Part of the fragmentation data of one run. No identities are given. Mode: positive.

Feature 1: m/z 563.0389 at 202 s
> 293.0133 ... 100.0
> 295.0103 ... 11.0
> 294.0157 ... 10.6
> 311.0237 ... 6.6
> 271.0315 ... 4.8
> 156.0112 ... 3.1
> 363.0164 ... 2.1

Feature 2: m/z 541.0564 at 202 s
> 156.0102 ... 100.0
> 271.0322 ... 97.4
> 108.0443 ... 17.5
> 273.0294 ... 12.1
> 272.0333 ... 9.4
> 157.0139 ... 7.9
> 158.0102 ... 4.7
> 177.9734 ... 4.1
> 116.0261 ... 3.3
> 92.0537 ... 2.2

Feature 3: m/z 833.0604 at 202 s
> 293.0139 ... 100.0
> 294.0154 ... 15.0
> 311.0287 ... 11.4
> 295.0111 ... 7.8
> 563.0386 ... 7.1
> 564.0352 ... 3.1
> 565.0281 ... 2.7

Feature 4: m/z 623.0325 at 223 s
> 623.0293 ... 100.0
> 540.0024 ... 52.5
> 477.9866 ... 47.2
> 393.9708 ... 34.8
> 413.9728 ... 32.3
> 455.9875 ... 32.3
> 475.9893 ... 30.4
> 351.9516 ... 26.2
> 558.0136 ... 23.2
> 339.2101 ... 21.0

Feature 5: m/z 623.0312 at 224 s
> 540.0064 ... 100.0
> 623.0345 ... 96.4
> 455.9918 ... 83.3
> 393.9692 ... 81.5
> 333.9433 ... 63.1
> 289.9422 ... 56.7
> 415.9706 ... 47.9
> 203.9677 ... 47.5
> 541.0112 ... 45.0
> 477.9881 ... 41.8

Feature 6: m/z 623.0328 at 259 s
> 540.0028 ... 100.0
> 623.0311 ... 87.1
> 477.9970 ... 62.4
> 415.9850 ... 52.6
> 413.9823 ... 47.4
> 457.9899 ... 44.3
> 455.9913 ... 39.2
> 393.9734 ... 37.6
> 311.9547 ... 36.1
> 352.9535 ... 36.1

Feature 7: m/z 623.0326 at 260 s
> 540.0037 ... 100.0
> 623.0291 ... 82.3
> 475.9955 ... 60.5
> 415.9709 ... 59.3
> 558.0139 ... 56.7
> 413.9818 ... 54.2
> 331.9557 ... 47.5
> 455.9829 ... 44.1
> 393.9665 ... 39.1
> 457.9832 ... 37.0

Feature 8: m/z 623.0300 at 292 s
> 540.0058 ... 100.0
> 623.0266 ... 87.1
> 393.9713 ... 85.0
> 455.9839 ... 59.3
> 475.9896 ... 44.9
> 477.9856 ... 42.5
> 558.0164 ... 39.7
> 391.9785 ... 36.1
> 331.9544 ... 33.6
> 373.9656 ... 33.3

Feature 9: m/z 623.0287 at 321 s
> 621.4166 ... 100.0
> 540.0080 ... 57.8
> 204.9760 ... 47.8
> 457.9733 ... 44.5
> 477.9900 ... 42.6
> 351.9645 ... 39.3
> 415.9756 ... 38.9
> 393.9709 ... 37.9
> 541.0073 ... 37.9
> 270.9396 ... 34.1

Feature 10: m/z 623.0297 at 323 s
> 621.4176 ... 100.0
> 623.0255 ... 82.6
> 393.9660 ... 42.3
> 269.9375 ... 38.8
> 475.9963 ... 31.7
> 558.0223 ... 26.2
> 291.9358 ... 25.2
> 540.0094 ... 24.9
> 413.9732 ... 22.9
> 290.9269 ... 21.9

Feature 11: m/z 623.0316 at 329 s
> 623.0234 ... 100.0
> 475.9921 ... 53.0
> 393.9670 ... 49.5
> 558.0104 ... 45.6
> 477.9892 ... 39.4
> 540.0057 ... 36.3
> 287.9443 ... 35.2
> 541.0070 ... 35.2
> 204.9700 ... 31.7
> 414.9570 ... 29.6

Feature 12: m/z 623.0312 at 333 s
> 623.0323 ... 100.0
> 540.0076 ... 98.5
> 393.9637 ... 85.2
> 413.9784 ... 77.7
> 475.9827 ... 70.3
> 351.9601 ... 64.4
> 336.1174 ... 44.1
> 477.9922 ... 44.1
> 455.9888 ... 38.6
> 415.9724 ... 37.6

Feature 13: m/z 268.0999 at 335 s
> 268.0974 ... 100.0
> 184.1124 ... 50.6
> 212.1077 ... 36.1
> 185.1158 ... 7.7
> 213.1106 ... 3.3
> 156.0808 ... 3.1
> 196.1114 ... 2.3
> 168.0807 ... 1.7
> 183.1035 ... 1.3
> 240.1002 ... 1.3

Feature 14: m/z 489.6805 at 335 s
> 489.6797 ... 100.0
> 342.1183 ... 48.8
> 328.1024 ... 36.5
> 268.0973 ... 25.6
> 333.1123 ... 19.0
> 314.0864 ... 18.1
> 319.0969 ... 10.9
> 388.1076 ... 5.7
> 305.0809 ... 5.1
> 269.0989 ... 4.2

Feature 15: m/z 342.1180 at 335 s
> 268.0971 ... 100.0
> 342.1157 ... 73.7
> 333.1107 ... 29.2
> 269.0991 ... 21.6
> 334.0953 ... 14.6
> 298.0715 ... 11.3
> 328.1035 ... 10.6
> 314.0881 ... 10.5
> 286.1078 ... 10.2
> 212.1048 ... 9.6

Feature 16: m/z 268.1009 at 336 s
> 268.0979 ... 100.0
> 184.1123 ... 51.5
> 212.1073 ... 27.6
> 185.1158 ... 6.7
> 213.1109 ... 4.6
> 156.0810 ... 1.8
> 196.1147 ... 1.2

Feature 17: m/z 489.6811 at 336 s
> 489.6801 ... 100.0
> 328.1022 ... 43.0
> 342.1179 ... 40.1
> 268.0975 ... 26.2
> 333.1123 ... 20.3
> 314.0862 ... 17.1
> 319.0966 ... 14.5
> 388.1074 ... 5.0
> 343.1198 ... 4.5
> 305.0805 ... 4.1

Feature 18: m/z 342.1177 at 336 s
> 268.0962 ... 100.0
> 342.1167 ... 75.1
> 333.1119 ... 39.3
> 314.0857 ... 19.0
> 269.0978 ... 16.0
> 334.0989 ... 11.6
> 328.1043 ... 10.4
> 294.1010 ... 9.9
> 212.1066 ... 9.3
> 286.1086 ... 9.1

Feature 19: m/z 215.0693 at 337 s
> 215.0666 ... 100.0
> 212.1069 ... 77.8
> 184.1093 ... 70.9
> 204.0632 ... 63.2
> 156.0826 ... 24.9

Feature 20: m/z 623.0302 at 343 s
> 623.0298 ... 100.0
> 393.9690 ... 78.4
> 291.9389 ... 77.0
> 540.0065 ... 70.1
> 477.9885 ... 56.7
> 455.9951 ... 53.0
> 351.9566 ... 48.4
> 413.9807 ... 45.2
> 290.9315 ... 41.5
> 558.0117 ... 37.8

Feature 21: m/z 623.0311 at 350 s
> 540.0146 ... 100.0
> 623.0327 ... 84.7
> 238.9659 ... 46.3
> 477.9871 ... 43.1
> 289.9444 ... 40.4
> 353.9527 ... 36.1
> 541.0056 ... 34.5
> 478.9765 ... 33.3
> 415.9719 ... 32.9
> 333.9482 ... 30.2

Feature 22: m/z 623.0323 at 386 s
> 540.0075 ... 100.0
> 477.9874 ... 77.3
> 623.0279 ... 76.0
> 475.9937 ... 74.2
> 455.9888 ... 57.7
> 274.9376 ... 52.8
> 331.9500 ... 42.4
> 393.9724 ... 33.6
> 204.9732 ... 33.2
> 248.9153 ... 30.6

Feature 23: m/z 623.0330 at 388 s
> 623.0317 ... 100.0
> 540.0057 ... 72.9
> 455.9820 ... 58.5
> 558.0138 ... 53.1
> 353.9642 ... 41.5
> 289.9393 ... 39.5
> 393.9729 ... 31.8
> 204.9753 ... 31.4
> 245.1438 ... 28.3

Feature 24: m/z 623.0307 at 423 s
> 475.9946 ... 100.0
> 623.0287 ... 89.6
> 331.9530 ... 77.6
> 540.0097 ... 67.8
> 393.9718 ... 63.2
> 291.9341 ... 52.9
> 204.9671 ... 45.4
> 455.9840 ... 42.5
> 538.0141 ... 36.8

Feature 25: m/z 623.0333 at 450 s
> 623.0352 ... 100.0
> 393.9725 ... 97.6
> 287.9472 ... 62.9
> 395.9688 ... 59.9
> 455.9885 ... 56.3
> 558.0095 ... 53.9
> 477.9886 ... 51.5
> 541.0022 ... 48.5
> 475.9996 ... 47.9
> 540.0090 ... 44.9

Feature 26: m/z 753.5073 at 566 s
> 184.0731 ... 100.0
> 185.0746 ... 9.8
> 337.2736 ... 7.7
> 125.0003 ... 6.6
> 338.2739 ... 3.3
> 313.2761 ... 2.9

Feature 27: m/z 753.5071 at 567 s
> 184.0728 ... 100.0
> 125.0017 ... 6.6
> 338.2708 ... 4.1
> 185.0751 ... 4.0
> 337.2772 ... 3.7
> 204.0859 ... 2.5
> 735.4810 ... 2.3
> 306.2762 ... 2.2

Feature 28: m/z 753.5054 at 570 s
> 184.0736 ... 100.0
> 337.2742 ... 6.4
> 185.0754 ... 5.8
> 124.9975 ... 5.5
> 366.1442 ... 3.2
> 735.4905 ... 2.2

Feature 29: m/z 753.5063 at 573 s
> 184.0732 ... 100.0
> 185.0785 ... 5.4
> 337.2770 ... 4.7
> 735.4929 ... 3.6
> 735.5432 ... 3.5
> 125.0042 ... 2.8

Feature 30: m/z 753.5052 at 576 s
> 184.0733 ... 100.0
> 337.2735 ... 9.3
> 185.0752 ... 6.5
> 125.0006 ... 3.9
> 735.4915 ... 3.4
> 338.2744 ... 3.2

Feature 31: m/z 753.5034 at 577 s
> 184.0733 ... 100.0
> 185.0801 ... 8.6
> 124.9988 ... 6.5
> 337.2735 ... 6.0
> 204.0882 ... 4.5

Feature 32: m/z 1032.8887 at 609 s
> 560.5013 ... 100.0
> 561.5056 ... 36.4
> 495.3795 ... 13.4
> 562.5101 ... 12.9
> 560.5738 ... 8.1
> 264.2695 ... 4.7

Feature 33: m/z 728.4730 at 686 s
> 184.0727 ... 100.0
> 724.9944 ... 10.1
> 726.4899 ... 6.1
> 725.9888 ... 5.9
> 728.4792 ... 5.1
> 164.0827 ... 3.9
> 229.1420 ... 3.8

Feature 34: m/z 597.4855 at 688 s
> 597.4844 ... 100.0
> 317.2443 ... 1.8
> 297.2719 ... 1.0
> 303.2262 ... 0.8
> 264.2409 ... 0.8
> 263.2363 ... 0.7
> 162.1375 ... 0.6
> 595.4841 ... 0.5

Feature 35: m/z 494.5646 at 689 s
> 494.5641 ... 100.0
> 270.2783 ... 4.3

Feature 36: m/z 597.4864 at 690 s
> 597.4853 ... 100.0
> 317.2444 ... 1.1
> 296.2682 ... 0.9
> 264.2389 ... 0.6
> 246.2291 ... 0.6
> 295.2598 ... 0.6
> 263.2322 ... 0.5
> 162.1343 ... 0.5

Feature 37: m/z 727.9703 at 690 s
> 184.0733 ... 100.0
> 727.9727 ... 13.0
> 185.0777 ... 11.9
> 145.0869 ... 9.6
> 725.4997 ... 8.4
> 117.0895 ... 8.2
> 203.1322 ... 6.1
> 229.1393 ... 5.8
> 724.9946 ... 5.4
> 153.0737 ... 5.2

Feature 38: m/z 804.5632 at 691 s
> 184.0725 ... 100.0
> 117.0910 ... 8.2
> 175.1320 ... 7.6
> 302.2075 ... 6.7
> 185.0774 ... 6.1
> 233.1718 ... 5.7
> 597.4786 ... 5.7
> 621.4755 ... 4.3
> 176.1414 ... 4.2
> 745.4763 ... 3.7

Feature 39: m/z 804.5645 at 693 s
> 184.0725 ... 100.0
> 175.1315 ... 15.3
> 117.0903 ... 11.9
> 331.2274 ... 10.7
> 597.4754 ... 9.6
> 802.5364 ... 9.1
> 273.1852 ... 8.6
> 233.1721 ... 7.6
> 226.0340 ... 7.0
> 185.0748 ... 5.5

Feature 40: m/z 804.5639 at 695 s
> 184.0725 ... 100.0
> 117.0927 ... 12.9
> 175.1326 ... 12.4
> 233.1746 ... 10.6
> 115.0743 ... 9.3
> 146.9807 ... 7.4
> 407.3016 ... 6.1
> 273.1893 ... 6.0
> 186.1257 ... 5.8
> 619.4755 ... 5.8

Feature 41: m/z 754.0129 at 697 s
> 184.0728 ... 100.0
> 185.0706 ... 8.6
> 117.0878 ... 5.5
> 597.4886 ... 5.5
> 203.1267 ... 5.2
> 569.4498 ... 4.6
> 261.1671 ... 3.9
> 292.1068 ... 3.4

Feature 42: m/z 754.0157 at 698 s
> 184.0734 ... 100.0
> 185.0731 ... 5.5
> 494.3197 ... 5.5
> 146.9804 ... 4.9
> 139.0220 ... 4.3
> 203.1284 ... 4.0
> 417.2514 ... 3.9
> 177.0785 ... 3.7
> 255.1561 ... 3.6
> 588.5102 ... 3.6

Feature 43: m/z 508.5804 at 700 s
> 508.5804 ... 100.0
> 256.2625 ... 8.0
> 254.2874 ... 6.4
> 505.5220 ... 5.8
> 492.5459 ... 5.6
> 256.2960 ... 4.9
> 258.2699 ... 4.5

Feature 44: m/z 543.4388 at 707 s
> 541.5371 ... 100.0
> 540.5346 ... 84.9
> 522.5234 ... 83.6
> 523.5298 ... 66.2
> 256.2635 ... 45.8
> 284.2955 ... 41.1
> 266.2831 ... 40.5
> 543.4343 ... 30.0
> 285.2973 ... 25.4
> 302.3048 ... 16.3

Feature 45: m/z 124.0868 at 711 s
> 124.0863 ... 100.0
> 123.0927 ... 27.6

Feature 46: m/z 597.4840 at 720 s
> 597.4858 ... 100.0
> 595.4683 ... 8.1
> 317.2389 ... 6.1
> 297.2788 ... 4.8
> 536.5920 ... 4.5
> 303.2261 ... 4.4

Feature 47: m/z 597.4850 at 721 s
> 597.4845 ... 100.0
> 595.4752 ... 11.4
> 536.5667 ... 4.1

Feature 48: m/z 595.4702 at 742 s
> 595.4707 ... 100.0
> 295.2559 ... 18.7
> 299.2581 ... 15.7
> 578.5127 ... 11.8
> 315.2307 ... 10.8
> 593.5798 ... 9.7
> 309.2925 ... 8.0
> 247.2456 ... 7.9
> 281.2523 ... 7.3
> 297.2768 ... 7.3

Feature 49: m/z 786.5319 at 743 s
> 124.0864 ... 100.0
> 125.0828 ... 15.4
> 184.0740 ... 12.4
> 236.2400 ... 6.3
> 663.4432 ... 6.1
> 495.2607 ... 5.4
> 123.0917 ... 5.0
> 664.4651 ... 4.5
> 768.6337 ... 3.5

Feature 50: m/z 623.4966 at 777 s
> 621.4849 ... 100.0
> 623.4930 ... 11.7
> 621.5928 ... 11.1
> 175.1340 ... 8.1
> 244.1650 ... 7.8
> 620.3699 ... 5.7
> 620.5421 ... 5.7
> 587.5007 ... 4.6

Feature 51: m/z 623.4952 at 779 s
> 621.4850 ... 100.0
> 623.4956 ... 16.9
> 233.1775 ... 3.7
> 576.5149 ... 3.6
> 540.0009 ... 3.1
> 117.0897 ... 3.1
> 389.2713 ... 2.3

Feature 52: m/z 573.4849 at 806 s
> 573.4831 ... 100.0
> 571.4701 ... 12.4

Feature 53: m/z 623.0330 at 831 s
> 623.0304 ... 100.0
> 540.0071 ... 76.6
> 393.9681 ... 71.4
> 477.9913 ... 62.5
> 455.9922 ... 52.3
> 415.9724 ... 38.3
> 269.9340 ... 36.3
> 291.9376 ... 34.6
> 349.9558 ... 29.6
> 541.0108 ... 28.6

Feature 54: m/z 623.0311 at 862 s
> 623.0331 ... 100.0
> 540.0047 ... 66.8
> 558.0134 ... 64.9
> 351.9528 ... 43.7
> 413.9727 ... 42.6
> 349.9586 ... 41.0
> 333.9481 ... 37.3
> 477.9897 ... 37.1
> 393.9712 ... 36.8
> 311.9443 ... 34.8

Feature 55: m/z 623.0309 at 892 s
> 623.0298 ... 100.0
> 540.0060 ... 83.5
> 393.9691 ... 47.7
> 558.0222 ... 44.2
> 477.9914 ... 31.0
> 475.9948 ... 29.7
> 413.9791 ... 28.4
> 270.9826 ... 24.4
> 455.9789 ... 19.0
> 457.9796 ... 19.0

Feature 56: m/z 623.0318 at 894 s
> 623.0347 ... 100.0
> 540.0034 ... 97.7
> 475.9922 ... 84.4
> 331.9540 ... 66.9
> 393.9654 ... 62.1
> 558.0165 ... 61.7
> 436.0350 ... 38.7
> 316.9392 ... 35.7
> 371.9639 ... 33.1
> 413.9780 ... 32.0

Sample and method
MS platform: maXis
Study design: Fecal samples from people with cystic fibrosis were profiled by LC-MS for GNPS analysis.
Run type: standard
Data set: CF Fecal study
Repository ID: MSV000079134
